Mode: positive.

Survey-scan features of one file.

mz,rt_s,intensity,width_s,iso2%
568.575,975,5.8e1,11,-
594.593,975,5.7e1,5,-
608.616,975,5.3e1,11,-
632.608,975,4.9e1,15,-
182.975,976,5.9e1,11,-
590.566,977,6.3e1,19,-
554.561,977,5.3e1,18,-
552.551,978,5.3e1,32,-
338.349,980,6.5e1,25,-
146.985,981,5.4e1,8,-
580.574,982,5.8e1,4,-
608.608,983,4.9e1,9,-
606.603,984,5.2e1,8,-
564.556,984,4.9e1,13,-
144.987,985,9.6e1,84,-
610.193,985,8.8e1,5,-
611.188,987,5.5e1,9,-
141.961,991,4.8e1,3,-
101.073,994,1.6e2,81,-
620.613,994,5.1e1,17,-
578.566,997,4.9e1,10,-
803.545,999,1.8e2,3,14
413.270,1000,7.4e2,4,-
391.288,1000,5.9e2,3,-
279.164,1000,8.6e1,3,-
592.577,1000,4.8e1,9,-
371.317,1001,6.7e1,4,-
393.303,1001,2.3e2,4,-
618.603,1004,4.9e1,4,-
606.597,1007,4.9e1,6,-
541.122,1008,6.4e1,4,24
536.168,1008,2.5e2,5,43
413.269,1011,1.1e2,5,-
606.605,1011,5.5e1,5,-
566.573,1015,5.2e1,4,-
580.588,1018,5.0e1,7,-
338.339,1020,1.4e3,4,-
339.350,1020,4.4e2,4,-
592.586,1023,6.6e1,6,-
608.610,1023,6.5e1,15,-
580.581,1023,5.8e1,5,-
562.530,1023,4.9e1,2,-
618.590,1024,7.0e1,9,-
339.356,1025,9.5e1,6,-
144.985,1025,8.0e1,7,-
596.616,1025,5.4e1,11,-
552.543,1025,5.0e1,9,-
606.594,1025,6.2e1,17,-
550.530,1025,4.9e1,9,-
708.517,1026,7.8e1,6,17
608.619,1026,5.9e1,5,-
750.525,1027,1.9e2,6,17
764.534,1027,1.4e2,5,-
685.437,1027,1.3e2,6,-
594.597,1027,7.7e1,25,-
622.622,1027,5.8e1,11,-
763.521,1027,1.3e2,5,-
663.457,1027,9.2e1,7,-
604.571,1027,5.1e1,4,-
566.568,1028,6.6e1,8,-
634.617,1028,5.6e1,7,-
554.564,1028,5.4e1,10,-
582.595,1028,4.9e1,9,-
620.614,1029,6.8e1,40,-
622.630,1030,5.8e1,9,-
566.561,1031,5.6e1,5,-
102.132,1031,5.0e1,7,-
604.591,1031,4.8e1,4,-
552.549,1031,6.0e1,22,-
650.663,1031,5.6e1,13,-
596.612,1031,5.0e1,4,-
550.531,1032,5.3e1,3,-
636.634,1033,5.5e1,9,-
630.599,1033,5.1e1,6,-
592.580,1034,7.3e1,5,-
606.604,1035,6.4e1,5,-
616.578,1036,5.1e1,8,-
576.548,1036,6.2e1,3,-
648.647,1037,5.9e1,16,-
582.603,1037,5.2e1,8,-
578.567,1038,6.4e1,20,-
632.618,1038,5.6e1,10,-
646.629,1038,4.8e1,9,-
566.563,1038,6.3e1,6,-
592.582,1038,6.2e1,5,-
568.588,1039,5.8e1,5,-
618.602,1040,5.1e1,5,-
552.558,1041,5.4e1,5,-
662.654,1041,5.3e1,14,-
608.610,1041,7.1e1,13,-
610.627,1041,5.2e1,6,-
568.576,1043,5.4e1,4,-
622.628,1044,7.1e1,7,-
604.581,1045,5.6e1,25,-
568.583,1046,4.8e1,3,-
634.626,1047,6.4e1,40,-
144.990,1049,7.6e1,3,-
606.593,1049,6.2e1,9,-
338.347,1049,6.8e1,7,-
646.623,1049,5.1e1,19,-
538.539,1049,4.9e1,13,-
632.607,1050,5.9e1,10,-
660.638,1050,5.1e1,16,-
566.564,1051,5.5e1,10,-
618.606,1052,5.2e1,11,-
578.564,1052,4.9e1,8,-
606.603,1052,6.7e1,7,-
580.570,1052,6.2e1,5,-
594.604,1053,6.4e1,11,-
608.616,1053,6.1e1,9,-
592.588,1053,5.3e1,6,-
648.646,1053,5.2e1,13,-
102.130,1054,8.0e1,5,-
265.968,1057,6.9e1,3,-
632.616,1058,6.0e1,14,-
430.921,1059,1.2e2,11,-
634.885,1059,5.4e1,3,-
566.568,1059,5.2e1,4,-
226.958,1060,2.0e2,12,-
498.908,1060,7.1e1,5,-
362.932,1060,7.0e1,11,-
596.618,1061,6.3e1,4,-
662.652,1061,5.0e1,15,-
265.969,1061,7.6e1,4,-
592.588,1061,6.4e1,5,-
620.606,1061,6.4e1,11,-
636.644,1061,6.1e1,27,-
618.596,1061,5.3e1,11,-
646.632,1061,5.0e1,7,-
622.628,1062,6.5e1,4,-
580.573,1062,6.0e1,4,-
624.652,1062,5.2e1,6,-
608.609,1063,6.6e1,3,-
606.592,1063,6.1e1,11,-
576.540,1063,4.9e1,6,-
552.551,1064,4.9e1,7,-
265.966,1064,6.9e1,5,-
596.610,1065,5.9e1,4,-
580.588,1065,5.7e1,11,-
662.660,1065,5.4e1,6,-
564.557,1065,5.1e1,4,-
338.348,1065,4.8e1,10,-
590.567,1065,5.2e1,23,-
620.619,1066,5.5e1,4,-
538.527,1066,5.1e1,3,-
578.568,1066,5.7e1,9,-
634.634,1066,5.6e1,4,-
144.985,1067,3.6e2,15,-
146.985,1068,2.0e2,15,-
103.960,1068,1.3e2,8,-
566.562,1068,6.6e1,6,-
453.790,1069,5.4e2,2,-
494.819,1069,3.6e2,2,-
486.829,1069,2.7e2,4,-
487.826,1069,9.2e1,3,-
149.957,1069,3.7e2,2,-
490.824,1069,3.0e2,4,-
153.959,1069,1.9e2,2,-
305.886,1069,1.4e2,2,-
295.889,1069,1.3e2,2,-
115.969,1069,1.2e2,3,-
300.900,1069,1.1e2,4,-
102.512,1069,9.4e1,3,-
404.802,1069,5.8e1,3,-
406.808,1069,5.4e1,2,-
303.890,1070,1.4e2,11,-
270.891,1070,1.2e2,4,-
304.898,1070,6.7e1,3,-
117.963,1070,5.1e1,3,-
241.888,1071,4.2e2,6,-
186.963,1071,1.9e2,9,-
242.892,1071,1.3e2,6,-
169.982,1071,5.6e1,4,-
201.012,1071,1.1e2,18,-
254.919,1072,6.4e1,4,-
239.893,1072,6.4e1,5,-
213.895,1073,7.5e1,5,-
172.962,1073,1.4e2,4,-
131.934,1073,1.4e2,4,-
174.959,1073,7.5e1,4,-
133.932,1073,6.4e1,3,-
110.021,1076,2.3e2,17,-
275.898,1076,4.8e1,4,-
182.987,1077,2.9e2,14,-
128.956,1077,1.5e2,22,-
158.965,1077,2.8e2,20,-
453.789,1077,5.7e1,9,-
154.996,1078,2.6e2,18,-
171.996,1078,4.8e1,12,-
147.972,1078,6.9e1,12,-
159.972,1079,7.2e1,12,-
142.966,1079,8.9e1,24,-
408.795,1079,8.1e1,18,-
258.892,1080,1.9e2,21,-
185.987,1080,5.4e1,15,-
141.958,1081,7.7e2,48,-
130.970,1081,1.8e2,21,-
113.964,1082,6.1e2,30,-
114.971,1082,7.8e1,9,-
287.896,1082,1.5e2,13,-
363.798,1082,7.3e1,10,-
139.970,1083,9.7e1,15,-
246.868,1083,1.8e2,18,-
111.973,1083,8.6e1,10,-
408.790,1087,6.1e1,5,-
111.976,1091,6.9e1,8,-
139.970,1092,7.0e1,4,-
139.965,1092,5.9e1,4,-
186.962,1093,5.0e1,2,-
139.970,1096,7.0e1,8,-
130.969,1102,5.0e1,8,-
139.967,1107,5.3e1,4,-
130.972,1108,4.9e1,20,-
258.894,1111,5.0e1,7,-
142.965,1113,5.1e1,15,-
158.965,1114,6.6e1,8,-
113.968,1123,1.1e2,22,-
158.966,1126,6.7e1,35,-
118.946,1131,5.8e1,45,-
135.948,1143,5.1e1,4,-
